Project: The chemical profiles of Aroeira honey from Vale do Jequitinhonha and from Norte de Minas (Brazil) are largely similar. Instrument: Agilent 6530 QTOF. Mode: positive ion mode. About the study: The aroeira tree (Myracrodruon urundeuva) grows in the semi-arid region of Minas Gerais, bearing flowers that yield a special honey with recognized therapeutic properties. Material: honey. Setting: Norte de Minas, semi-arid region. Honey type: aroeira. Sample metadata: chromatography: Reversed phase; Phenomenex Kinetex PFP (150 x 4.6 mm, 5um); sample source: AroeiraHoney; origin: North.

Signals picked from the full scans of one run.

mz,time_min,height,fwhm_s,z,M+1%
391.283,2.39,1.9e3,8,-,-
380.154,2.39,1.8e3,9,-,-
408.149,2.39,1.7e3,3,-,-
277.050,2.39,1.7e3,2,-,-
399.089,2.39,1.7e3,4,-,-
597.109,2.39,1.7e3,4,-,-
560.210,2.39,1.6e3,6,-,-
464.181,2.39,1.6e3,6,-,-
198.124,2.39,1.5e3,3,-,-
230.102,2.39,1.5e3,15,-,-
212.927,2.39,1.5e3,3,-,-
404.161,2.39,1.4e3,4,-,-
432.162,2.39,1.3e3,13,-,-
171.025,2.39,1.2e3,3,-,-
180.972,2.39,1.1e3,7,-,-
424.180,2.39,9.6e2,3,-,-
513.030,2.39,9.6e2,3,-,-
202.108,2.40,4.0e3,4,-,-
187.018,2.40,4.0e3,3,-,-
307.061,2.40,3.9e3,3,-,-
234.990,2.40,3.8e3,5,-,-
325.071,2.40,3.8e3,3,-,-
144.022,2.40,3.6e3,3,-,-
410.167,2.40,3.5e3,4,-,-
191.541,2.40,3.4e3,7,-,-
290.079,2.40,3.3e3,4,-,-
114.055,2.40,3.2e3,6,-,-
337.173,2.40,2.9e3,8,-,-
229.030,2.40,2.7e3,3,-,-
124.991,2.40,2.6e3,4,-,-
508.204,2.40,2.5e3,5,-,-
154.087,2.40,2.4e3,4,-,-
350.142,2.40,2.4e3,5,-,-
219.046,2.40,2.4e3,3,-,-
259.040,2.40,2.3e3,4,-,-
449.000,2.40,2.1e3,3,-,-
405.051,2.40,2.0e3,4,-,-
221.119,2.40,2.0e3,3,-,-
184.097,2.40,1.9e3,3,-,-
176.969,2.40,1.8e3,4,-,-
